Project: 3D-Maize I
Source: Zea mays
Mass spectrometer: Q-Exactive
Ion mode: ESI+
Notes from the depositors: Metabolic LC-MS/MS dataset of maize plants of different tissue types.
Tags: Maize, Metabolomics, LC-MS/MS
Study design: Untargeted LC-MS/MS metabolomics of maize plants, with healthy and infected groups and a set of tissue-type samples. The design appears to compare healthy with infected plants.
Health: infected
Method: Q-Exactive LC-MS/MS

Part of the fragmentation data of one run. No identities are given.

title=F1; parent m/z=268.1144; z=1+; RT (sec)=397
idx|ProductMz|intensity
1|87.0455|0.36
2|98.9855|0.11
3|101.0601|0.60
4|172.0967|0.73
5|186.1124|1.00
6|187.1185|0.12
END

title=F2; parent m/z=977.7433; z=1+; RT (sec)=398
idx|ProductMz|intensity
1|313.1806|1.00
2|314.1840|0.17
3|553.3898|0.95
4|554.3929|0.35
5|555.3908|0.06
END

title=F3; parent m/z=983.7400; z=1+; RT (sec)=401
idx|ProductMz|intensity
1|187.0365|0.20
2|313.1806|0.89
3|314.1841|0.14
4|453.3335|0.08
5|553.3898|1.00
6|554.3937|0.34
7|555.4003|0.06
END

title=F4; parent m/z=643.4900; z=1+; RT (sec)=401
idx|ProductMz|intensity
1|81.0712|0.15
2|95.0871|0.20
3|112.0886|0.40
4|114.1029|0.25
5|125.0979|0.17
6|207.1023|0.22
7|227.1280|0.37
8|251.1258|0.25
9|365.1939|0.70
10|366.2039|0.20
11|367.2138|0.24
12|403.2516|0.18
13|439.3859|0.21
14|643.4906|1.00
END

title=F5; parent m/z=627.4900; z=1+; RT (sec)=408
idx|ProductMz|intensity
1|81.0713|0.04
2|95.0870|0.04
3|313.2732|0.05
4|317.2090|0.10
5|347.1851|0.05
6|348.1866|0.05
7|349.1594|0.04
8|349.1984|0.78
9|350.2018|0.17
10|351.2138|0.31
11|373.2363|0.06
12|627.4956|1.00
END

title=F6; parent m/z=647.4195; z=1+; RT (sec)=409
idx|ProductMz|intensity
1|81.0709|0.05
2|191.1062|0.05
3|367.1097|0.25
4|368.1189|0.04
5|423.1807|0.41
6|424.1824|0.17
7|479.2349|0.60
8|480.2376|0.24
9|535.2977|1.00
10|536.2983|0.30
11|537.3085|0.05
12|591.3605|0.72
13|592.3640|0.28
14|647.4166|0.98
END

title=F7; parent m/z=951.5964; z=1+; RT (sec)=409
idx|ProductMz|intensity
1|85.1022|0.05
2|117.0925|0.04
3|167.9308|0.05
4|215.8110|0.05
5|239.2589|0.04
6|301.2090|0.05
7|405.1400|0.09
8|518.9850|0.05
9|519.2985|0.11
10|570.7656|0.05
11|596.7805|0.05
12|681.3593|0.26
13|951.6010|1.00
END

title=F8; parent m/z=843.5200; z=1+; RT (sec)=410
idx|ProductMz|intensity
1|81.0713|0.05
2|120.9958|0.08
3|497.3089|0.13
4|498.3215|0.06
5|519.2938|0.26
6|520.3065|0.06
7|775.5323|1.00
8|776.5353|0.61
9|777.5399|0.11
END

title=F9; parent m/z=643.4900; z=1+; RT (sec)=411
idx|ProductMz|intensity
1|81.0713|0.25
2|95.0869|0.33
3|207.1023|0.37
4|221.1187|0.42
5|251.1300|0.13
6|295.1562|0.14
7|303.1984|0.36
8|365.1997|1.00
9|366.2035|0.29
10|401.2353|0.30
11|489.4027|0.35
12|543.4014|0.44
13|544.4175|0.13
14|545.4279|0.32
END

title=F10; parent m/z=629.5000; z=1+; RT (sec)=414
idx|ProductMz|intensity
1|81.0712|0.04
2|95.0870|0.05
3|109.1027|0.05
4|281.2522|0.04
5|317.2086|0.19
6|318.2143|0.04
7|350.2074|0.05
8|351.2141|0.91
9|352.2170|0.18
10|373.2422|0.07
11|629.4998|1.00
END

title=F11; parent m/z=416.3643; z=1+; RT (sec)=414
idx|ProductMz|intensity
1|150.0675|0.23
2|151.0753|1.00
3|152.0791|0.14
4|164.0831|0.04
5|177.0908|0.07
6|191.1065|0.28
7|192.1099|0.05
8|205.1223|0.04
9|416.3645|0.73
END

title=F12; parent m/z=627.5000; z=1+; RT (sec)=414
idx|ProductMz|intensity
1|81.0710|0.03
2|83.0865|0.05
3|95.0871|0.06
4|97.1021|0.04
5|109.1026|0.04
6|317.2081|0.16
7|347.1882|0.03
8|348.1915|0.06
9|349.1981|0.58
10|350.2007|0.13
11|351.2140|0.77
12|385.2405|0.09
13|386.2423|0.03
14|627.4944|1.00
END

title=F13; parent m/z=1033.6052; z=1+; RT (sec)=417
idx|ProductMz|intensity
1|405.1437|0.09
2|519.3056|0.09
3|681.3481|0.24
4|682.3609|0.10
5|687.3927|0.12
6|965.6169|1.00
7|966.6179|0.69
8|967.6248|0.16
END

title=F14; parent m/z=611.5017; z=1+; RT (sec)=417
idx|ProductMz|intensity
1|81.0711|0.02
2|91.9237|0.01
3|93.0711|0.01
4|95.0505|0.03
5|95.0869|0.03
6|97.1019|0.01
7|135.1182|0.01
8|137.1343|0.01
9|154.9663|0.01
10|177.7969|0.01
11|333.2037|0.11
12|334.2118|0.01
13|382.8606|0.01
14|611.5003|1.00
END

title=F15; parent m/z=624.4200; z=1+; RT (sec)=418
idx|ProductMz|intensity
1|95.0870|0.11
2|223.0975|0.12
3|327.0833|0.17
4|347.1828|0.87
5|383.1401|0.30
6|383.2266|0.16
7|439.2023|0.56
8|440.2137|0.13
9|495.2663|1.00
10|496.2700|0.38
11|551.3278|0.51
12|552.3317|0.28
13|607.3878|0.27
14|608.3932|0.18
END

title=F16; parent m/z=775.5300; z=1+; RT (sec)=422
idx|ProductMz|intensity
1|81.0710|0.06
2|89.0611|0.12
3|95.0869|0.06
4|97.1026|0.05
5|117.0921|0.06
6|121.1025|0.05
7|135.1185|0.05
8|184.0754|0.11
9|281.2477|0.23
10|309.2830|0.05
11|497.3165|0.12
12|519.2946|0.20
13|520.3009|0.06
14|775.5316|1.00
END

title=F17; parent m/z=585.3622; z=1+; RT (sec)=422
idx|ProductMz|intensity
1|81.0705|0.10
2|95.0871|0.08
3|109.1027|0.08
4|121.1027|0.09
5|219.1748|0.12
6|263.2029|0.07
7|275.2049|0.08
8|281.2483|0.22
9|313.1807|1.00
10|314.1892|0.21
11|345.1527|0.88
12|346.1548|0.22
13|347.1575|0.10
14|585.3638|0.15
END

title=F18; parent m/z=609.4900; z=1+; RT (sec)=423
idx|ProductMz|intensity
1|81.0713|0.03
2|95.0871|0.03
3|111.0458|0.03
4|165.0910|0.28
5|166.0963|0.03
6|181.1246|0.04
7|313.1836|0.03
8|315.1982|0.04
9|331.1504|0.02
10|331.1876|0.42
11|332.1970|0.08
12|333.2036|0.14
13|609.4972|1.00
END

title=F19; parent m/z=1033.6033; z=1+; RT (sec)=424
idx|ProductMz|intensity
1|85.0297|0.05
2|519.2996|0.05
3|681.3581|0.17
4|682.3544|0.04
5|687.4025|0.07
6|965.6174|1.00
7|966.6237|0.62
8|967.6447|0.13
END

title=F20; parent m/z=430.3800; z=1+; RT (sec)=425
idx|ProductMz|intensity
1|90.9770|0.04
2|136.0883|0.04
3|163.1117|0.05
4|164.0833|0.36
5|165.0911|1.00
6|166.0945|0.14
7|177.0914|0.04
8|205.1224|0.13
9|311.2942|0.05
10|430.3802|0.64
END

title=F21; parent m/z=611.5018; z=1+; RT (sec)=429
idx|ProductMz|intensity
1|81.0709|0.04
2|95.0868|0.06
3|109.1024|0.05
4|315.1927|0.18
5|333.1657|0.05
6|333.2034|1.00
7|334.2068|0.20
8|335.1883|0.18
9|611.5012|0.75
END

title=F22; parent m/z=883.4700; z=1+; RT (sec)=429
idx|ProductMz|intensity
1|270.9856|0.24
2|289.0000|0.05
3|298.3512|0.05
4|323.2024|0.12
5|329.0276|0.31
6|452.3603|0.28
7|453.3682|0.37
8|454.3763|0.10
9|604.9366|0.03
10|605.2352|0.83
11|606.2414|0.26
12|777.6581|0.03
13|883.4626|1.00
END

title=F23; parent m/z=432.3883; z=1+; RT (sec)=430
idx|ProductMz|intensity
1|155.0703|0.09
2|164.0832|0.34
3|164.1140|0.04
4|165.0910|1.00
5|166.0945|0.68
6|167.0967|0.16
7|205.1225|0.09
8|206.1257|0.10
9|432.3872|0.53
END

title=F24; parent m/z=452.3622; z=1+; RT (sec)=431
idx|ProductMz|intensity
1|95.0868|0.04
2|97.1025|0.04
3|109.1023|0.03
4|155.0720|0.04
5|186.0676|0.03
6|187.0368|0.65
7|188.0425|0.04
8|413.2751|0.11
9|452.3625|1.00
END

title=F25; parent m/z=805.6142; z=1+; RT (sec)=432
idx|ProductMz|intensity
1|87.0450|0.02
2|100.9484|0.02
3|102.0686|0.03
4|115.0769|0.02
5|158.0824|0.02
6|466.1970|0.02
7|576.4348|0.02
8|726.9811|0.02
9|805.6094|1.00
END

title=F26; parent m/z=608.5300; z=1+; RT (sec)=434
idx|ProductMz|intensity
1|81.0713|0.04
2|111.0445|0.06
3|137.0597|0.37
4|231.1744|0.09
5|249.1847|0.09
6|277.1519|0.05
7|277.1797|1.00
8|278.1831|0.22
9|295.1902|0.49
10|296.1936|0.11
11|329.1786|0.05
12|331.1877|0.46
13|332.1917|0.07
14|569.3961|0.04
END

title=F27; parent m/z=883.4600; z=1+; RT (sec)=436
idx|ProductMz|intensity
1|81.0709|0.03
2|87.0456|0.12
3|230.1910|0.03
4|233.7332|0.03
5|270.9901|0.17
6|289.0014|0.06
7|323.2010|0.12
8|329.0332|0.24
9|471.0345|0.03
10|547.2441|0.05
11|605.2371|0.59
12|606.2426|0.28
13|607.2579|0.10
14|883.4615|1.00
END

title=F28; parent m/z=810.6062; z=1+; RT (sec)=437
idx|ProductMz|intensity
1|81.0711|0.01
2|87.0452|0.01
3|93.0711|0.01
4|146.9830|0.01
5|184.0758|0.01
6|270.2553|0.01
7|283.2680|0.02
8|284.2688|0.01
9|335.2612|0.01
10|500.3300|0.03
11|630.5533|0.01
12|639.2269|0.01
13|772.4956|0.01
14|810.6064|1.00
END

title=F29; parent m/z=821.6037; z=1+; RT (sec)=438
idx|ProductMz|intensity
1|89.0609|0.05
2|191.1579|0.03
3|219.1776|0.04
4|395.1844|0.30
5|656.5552|0.05
6|741.3574|0.05
7|803.6120|0.22
8|804.6088|0.07
9|805.5985|0.04
10|821.6060|1.00
END

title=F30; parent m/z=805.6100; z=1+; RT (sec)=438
idx|ProductMz|intensity
1|117.0921|0.01
2|124.0818|0.01
3|146.0948|0.01
4|185.8032|0.01
5|449.3749|0.01
6|487.3361|0.01
7|655.5500|0.04
8|656.5610|0.04
9|666.8599|0.01
10|805.6100|1.00
END

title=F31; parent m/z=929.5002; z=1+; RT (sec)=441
idx|ProductMz|intensity
1|95.0871|0.04
2|574.1818|0.57
3|575.1884|1.00
4|576.1902|0.51
5|577.1993|0.12
6|591.1874|0.24
7|592.1970|0.06
8|619.1907|0.17
9|620.1898|0.06
10|651.2076|0.52
11|652.2111|0.26
12|653.2162|0.06
END

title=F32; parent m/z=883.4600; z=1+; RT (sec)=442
idx|ProductMz|intensity
1|87.0453|0.18
2|175.1349|0.05
3|270.9903|0.29
4|286.9819|0.05
5|288.9996|0.08
6|323.2010|0.07
7|329.0281|0.34
8|541.1383|0.05
9|547.2453|0.21
10|605.2374|0.90
11|606.2459|0.31
12|607.2592|0.18
13|840.1854|0.06
14|883.4612|1.00
END

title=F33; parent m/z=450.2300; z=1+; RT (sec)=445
idx|ProductMz|intensity
1|83.0503|0.04
2|83.0866|0.04
3|111.0455|0.10
4|155.0703|1.00
5|156.0752|0.05
6|173.0810|0.22
7|217.1069|0.20
8|389.1873|0.06
9|433.2074|0.78
10|434.2104|0.25
END

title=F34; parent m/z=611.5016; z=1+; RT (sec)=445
idx|ProductMz|intensity
1|95.0871|0.06
2|97.1028|0.05
3|332.1968|0.05
4|333.2033|0.80
5|334.2066|0.15
6|611.5011|1.00
END

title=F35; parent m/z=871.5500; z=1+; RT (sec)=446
idx|ProductMz|intensity
1|102.9861|0.05
2|120.9970|0.06
3|519.2933|0.23
4|520.3071|0.06
5|525.3380|0.11
6|803.5638|1.00
7|804.5666|0.57
8|805.5692|0.11
END

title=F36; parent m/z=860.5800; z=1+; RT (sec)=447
idx|ProductMz|intensity
1|635.4634|0.11
2|636.4695|0.04
3|792.5953|1.00
4|793.5987|0.63
5|794.6013|0.13
END

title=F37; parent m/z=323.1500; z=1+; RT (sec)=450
idx|ProductMz|intensity
1|81.0710|0.01
2|87.0450|0.01
3|95.0866|0.01
4|101.0610|0.02
5|109.1027|0.01
6|123.1184|0.01
7|151.0994|0.01
8|251.1261|0.12
9|289.2532|0.02
10|323.1466|1.00
END

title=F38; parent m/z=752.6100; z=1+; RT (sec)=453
idx|ProductMz|intensity
1|81.0713|0.04
2|94.0667|0.04
3|95.0869|0.06
4|121.1028|0.05
5|245.2305|0.04
6|250.2573|0.05
7|262.2267|0.05
8|262.2527|1.00
9|263.2565|0.19
10|280.2684|0.05
11|572.5394|0.17
12|573.5435|0.08
13|574.5508|0.06
14|590.5613|0.04
END

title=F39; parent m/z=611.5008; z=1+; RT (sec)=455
idx|ProductMz|intensity
1|91.0589|0.05
2|333.1653|0.06
3|333.2033|1.00
4|334.2065|0.21
5|335.2192|0.05
6|611.4993|0.53
END

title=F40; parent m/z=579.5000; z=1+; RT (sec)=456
idx|ProductMz|intensity
1|93.0710|0.01
2|95.0869|0.01
3|109.1022|0.01
4|111.1177|0.01
5|124.1359|0.01
6|126.1133|0.01
7|262.2552|0.03
8|437.9219|0.01
9|579.4964|1.00
END

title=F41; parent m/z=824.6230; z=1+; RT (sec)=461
idx|ProductMz|intensity
1|87.9429|0.02
2|95.0869|0.02
3|124.0826|0.02
4|133.8202|0.02
5|152.1144|0.02
6|184.0750|0.02
7|277.7253|0.02
8|290.8340|0.02
9|367.1180|0.02
10|369.3409|0.04
11|556.0211|0.03
12|574.5917|0.03
13|824.6229|1.00
END

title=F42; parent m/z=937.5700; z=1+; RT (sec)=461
idx|ProductMz|intensity
1|81.0711|0.06
2|85.0297|0.06
3|91.0403|0.06
4|226.9536|0.06
5|313.2784|0.24
6|339.2960|0.18
7|519.2980|0.06
8|577.5253|0.07
9|578.5330|0.08
10|623.4184|0.15
11|659.3716|0.09
12|681.3564|0.19
13|683.3715|0.09
14|937.5836|1.00
END

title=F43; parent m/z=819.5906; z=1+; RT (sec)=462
idx|ProductMz|intensity
1|87.0452|0.03
2|89.0611|0.04
3|245.1531|0.04
4|295.1310|0.15
5|363.1975|0.04
6|395.2262|0.10
7|447.2534|0.04
8|515.3118|0.17
9|516.3304|0.09
10|517.4075|0.03
11|534.4078|0.03
12|801.5792|0.30
13|802.5865|0.23
14|819.5907|1.00
END

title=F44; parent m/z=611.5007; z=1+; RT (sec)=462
idx|ProductMz|intensity
1|333.1655|0.05
2|333.2035|1.00
3|334.2064|0.21
4|611.5000|0.38
END

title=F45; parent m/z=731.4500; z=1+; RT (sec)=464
idx|ProductMz|intensity
1|81.0713|0.08
2|95.0861|0.09
3|124.9394|0.09
4|156.9638|0.38
5|196.9983|0.11
6|301.2115|0.21
7|325.2113|0.14
8|429.2458|0.07
9|451.2172|0.10
10|453.2376|0.15
11|475.2196|0.27
12|603.5325|0.10
13|621.4988|0.07
14|731.4580|1.00
END

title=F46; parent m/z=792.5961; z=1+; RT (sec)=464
idx|ProductMz|intensity
1|81.0709|0.01
2|86.0969|0.02
3|146.9818|0.05
4|184.0759|0.02
5|198.9773|0.02
6|376.3247|0.01
7|482.3088|0.02
8|483.3151|0.01
9|589.5275|0.01
10|611.5018|0.03
11|735.4890|0.02
12|792.5958|1.00
END

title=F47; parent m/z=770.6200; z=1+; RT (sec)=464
idx|ProductMz|intensity
1|86.0969|0.10
2|90.9771|0.05
3|158.9641|0.06
4|184.0733|1.00
5|195.0028|0.14
6|226.9513|0.12
7|245.2256|0.05
8|250.2527|0.05
9|262.2528|0.84
10|263.2566|0.16
11|280.2639|0.07
12|572.5397|0.14
13|573.5453|0.07
14|590.5514|0.07
END

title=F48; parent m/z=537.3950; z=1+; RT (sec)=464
idx|ProductMz|intensity
1|369.2078|0.01
2|537.3948|1.00
END

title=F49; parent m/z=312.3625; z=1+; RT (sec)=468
idx|ProductMz|intensity
1|84.9603|0.27
2|159.9691|0.09
3|174.9003|0.11
4|192.9108|0.48
5|210.9213|0.26
6|220.9056|0.26
7|238.9161|0.23
8|248.9005|0.80
9|263.8701|0.08
10|266.9112|0.83
11|267.9009|0.08
12|290.9130|0.11
13|308.8994|0.11
14|312.3623|1.00
END

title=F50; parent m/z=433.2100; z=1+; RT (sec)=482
idx|ProductMz|intensity
1|83.0505|0.06
2|90.9781|0.06
3|111.0445|0.14
4|155.0703|1.00
5|156.0761|0.08
6|173.0813|0.22
7|217.1071|0.15
8|220.9378|0.06
9|389.1864|0.08
10|433.2070|0.29
END

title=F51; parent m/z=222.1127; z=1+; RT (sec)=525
idx|ProductMz|intensity
1|113.9654|0.18
2|119.0498|0.23
3|132.9608|0.14
4|137.9659|0.20
5|141.9606|0.15
6|155.9747|1.00
7|156.9828|0.36
8|159.9713|0.19
9|163.0410|0.14
10|174.9938|0.27
11|177.9565|0.58
12|178.1228|0.29
13|200.9724|0.90
14|222.1160|0.58
END

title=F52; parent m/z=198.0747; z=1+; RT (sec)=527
idx|ProductMz|intensity
1|88.9698|0.14
2|100.0762|0.21
3|114.9729|0.13
4|125.0043|0.20
5|128.9509|0.92
6|130.0863|1.00
7|135.9456|0.30
8|140.0706|0.51
9|146.9633|0.74
10|153.9582|0.21
11|158.9636|0.30
12|174.9855|0.24
13|194.9438|0.24
14|198.0785|0.12
END

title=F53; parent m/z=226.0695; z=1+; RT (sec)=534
idx|ProductMz|intensity
1|90.9771|0.50
2|128.9523|0.12
3|155.0595|0.11
4|158.0811|1.00
5|159.0859|0.05
6|163.9404|0.26
7|165.0442|0.14
8|170.0837|0.21
9|180.0667|0.04
10|181.9535|0.16
11|184.9710|0.06
12|203.9418|0.14
13|208.0610|0.19
14|208.9458|0.06
END

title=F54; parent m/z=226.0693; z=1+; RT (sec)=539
idx|ProductMz|intensity
1|86.0609|0.04
2|90.9772|0.27
3|158.0812|1.00
4|159.0867|0.08
5|163.9426|0.10
6|165.0443|0.10
7|170.0813|0.16
8|184.9721|0.07
9|208.0637|0.10
END
